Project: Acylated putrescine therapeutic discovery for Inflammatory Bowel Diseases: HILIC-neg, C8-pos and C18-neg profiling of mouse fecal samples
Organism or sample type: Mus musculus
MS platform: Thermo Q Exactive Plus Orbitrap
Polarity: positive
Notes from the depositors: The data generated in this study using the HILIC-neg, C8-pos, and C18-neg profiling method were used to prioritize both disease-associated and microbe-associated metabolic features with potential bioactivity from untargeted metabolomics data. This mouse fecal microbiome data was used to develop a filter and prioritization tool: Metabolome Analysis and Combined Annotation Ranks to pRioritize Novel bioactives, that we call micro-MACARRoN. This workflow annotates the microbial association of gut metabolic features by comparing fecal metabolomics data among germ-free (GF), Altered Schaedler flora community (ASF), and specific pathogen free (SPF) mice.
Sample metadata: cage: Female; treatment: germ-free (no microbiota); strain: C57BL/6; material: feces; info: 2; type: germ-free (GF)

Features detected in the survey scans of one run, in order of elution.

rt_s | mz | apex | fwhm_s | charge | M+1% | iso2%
507 | 680.001 | 4.0e5 | 5 | - | - | -
507 | 823.610 | 3.8e5 | 2 | - | - | -
507 | 832.714 | 3.3e5 | 4 | 1 | 59 | -
507 | 632.721 | 1.0e6 | 7 | - | - | -
507 | 708.463 | 8.1e5 | 4 | 1 | 53 | 20
507 | 621.463 | 7.7e5 | 5 | 1 | 40 | -
507 | 691.006 | 4.1e5 | 6 | 2 | 83 | -
507 | 680.753 | 3.0e5 | 5 | - | - | -
507 | 565.419 | 3.1e5 | 3 | - | - | -
508 | 822.607 | 7.1e5 | 7 | - | - | -
508 | 622.216 | 4.4e5 | 4 | - | - | -
508 | 823.276 | 7.9e5 | 5 | - | - | -
508 | 669.245 | 5.7e5 | 9 | - | - | -
508 | 837.283 | 5.6e5 | 6 | 3 | 154 | -
508 | 808.574 | 5.5e5 | 4 | - | - | -
508 | 691.258 | 4.4e5 | 5 | - | - | -
508 | 828.551 | 3.2e5 | 4 | - | - | -
508 | 574.185 | 1.2e6 | 9 | - | - | -
508 | 637.402 | 3.1e5 | 4 | - | - | -
508 | 633.222 | 4.0e5 | 6 | - | - | -
509 | 807.572 | 1.8e6 | 4 | - | - | -
509 | 759.234 | 1.7e6 | 8 | 1 | 58 | -
509 | 621.714 | 1.0e6 | 7 | - | - | -
509 | 502.315 | 8.3e5 | 3 | - | - | -
509 | 764.523 | 5.1e5 | 3 | 1 | 45 | -
509 | 485.290 | 4.8e5 | 3 | - | - | -
509 | 395.367 | 4.4e5 | 7 | - | - | -
509 | 680.502 | 3.2e5 | 8 | - | - | -
509 | 610.457 | 7.4e5 | 8 | - | - | -
509 | 759.902 | 1.8e6 | 8 | 1 | 6 | -
509 | 822.942 | 8.4e5 | 4 | - | - | -
509 | 621.965 | 7.0e5 | 7 | - | - | -
509 | 680.252 | 6.0e5 | 5 | - | - | -
509 | 808.934 | 4.3e5 | 7 | - | - | -
509 | 871.640 | 3.6e5 | 8 | - | - | -
509 | 838.285 | 3.2e5 | 2 | - | - | -
510 | 532.439 | 1.0e6 | 5 | 1 | 34 | -
510 | 537.394 | 8.7e5 | 3 | 1 | 33 | -
510 | 886.315 | 3.8e5 | 2 | - | - | -
510 | 610.708 | 9.9e5 | 9 | 2 | 40 | -
510 | 515.412 | 4.7e5 | 4 | - | - | -
510 | 574.686 | 4.1e5 | 8 | - | - | -
510 | 696.650 | 1.1e6 | 4 | 1 | 56 | -
510 | 848.538 | 1.0e6 | 3 | 1 | 51 | 19
510 | 808.266 | 8.4e5 | 7 | - | - | -
510 | 577.519 | 6.4e5 | 5 | 1 | 42 | -
510 | 854.575 | 6.0e5 | 4 | 1 | 50 | 15
510 | 398.762 | 5.1e5 | 4 | 2 | 44 | -
510 | 668.994 | 3.8e5 | 9 | - | - | -
510 | 796.525 | 3.1e5 | 3 | 1 | 55 | -
510 | 865.528 | 5.8e5 | 3 | 1 | 49 | 19
511 | 716.522 | 1.7e6 | 4 | 1 | 42 | 11
511 | 666.639 | 3.4e5 | 5 | 1 | 54 | -
511 | 871.974 | 3.3e5 | 10 | - | - | -
511 | 762.581 | 3.0e5 | 4 | - | - | -
512 | 804.550 | 1.7e6 | 3 | 1 | 52 | -
512 | 669.495 | 4.2e5 | 7 | - | - | -
512 | 669.746 | 3.6e5 | 4 | - | - | -
512 | 658.238 | 7.3e5 | 6 | - | - | -
512 | 610.959 | 6.8e5 | 7 | - | - | -
512 | 807.931 | 6.3e5 | 8 | - | - | -
512 | 808.602 | 5.1e5 | 7 | - | - | -
512 | 657.988 | 5.0e5 | 5 | 2 | 115 | -
512 | 599.449 | 5.2e5 | 4 | - | - | -
512 | 740.520 | 4.0e5 | 4 | 1 | 58 | -
513 | 647.232 | 7.7e5 | 8 | - | - | -
513 | 658.740 | 3.2e5 | 6 | - | - | -
513 | 586.438 | 7.7e5 | 3 | 1 | 46 | -
513 | 646.981 | 5.1e5 | 8 | 2 | 119 | -
513 | 560.501 | 4.8e5 | 5 | 1 | 36 | -
513 | 661.479 | 1.2e6 | 5 | 1 | 43 | 14
513 | 656.524 | 1.2e6 | 4 | 1 | 48 | 12
513 | 588.695 | 1.1e6 | 8 | 2 | 40 | -
513 | 793.591 | 8.8e5 | 8 | - | - | -
513 | 599.702 | 8.1e5 | 9 | 2 | 40 | -
513 | 728.618 | 7.9e5 | 3 | 1 | 51 | 22
513 | 673.551 | 6.4e5 | 4 | 1 | 55 | -
513 | 856.629 | 4.1e5 | 5 | 3 | 114 | -
514 | 615.498 | 1.4e6 | 3 | - | - | -
514 | 594.509 | 1.0e6 | 4 | - | - | -
514 | 337.273 | 9.8e5 | 4 | 1 | 23 | -
514 | 603.438 | 9.5e5 | 5 | 1 | 47 | -
514 | 599.953 | 7.4e5 | 6 | - | - | -
514 | 547.472 | 6.7e5 | 3 | 1 | 36 | -
514 | 779.584 | 6.2e5 | 8 | - | - | -
514 | 635.974 | 5.7e5 | 6 | 1 | 36 | -
514 | 335.257 | 3.5e5 | 3 | 1 | 27 | -
514 | 564.536 | 3.4e5 | 3 | - | - | -
514 | 681.486 | 3.3e5 | 4 | - | - | -
514 | 285.242 | 6.1e5 | 4 | 1 | 18 | -
514 | 647.733 | 3.4e5 | 7 | - | - | -
514 | 588.444 | 9.1e5 | 8 | 2 | 81 | -
514 | 793.925 | 6.9e5 | 8 | 1 | 17 | -
514 | 596.524 | 1.7e6 | 4 | 1 | 43 | 10
514 | 599.466 | 6.8e5 | 4 | 1 | 49 | -
514 | 616.502 | 5.7e5 | 4 | 1 | 26 | -
514 | 636.727 | 3.5e5 | 8 | - | - | -
515 | 778.581 | 1.2e6 | 8 | 3 | 141 | -
515 | 793.256 | 7.9e5 | 7 | 1 | 42 | -
515 | 625.470 | 5.2e5 | 3 | - | - | -
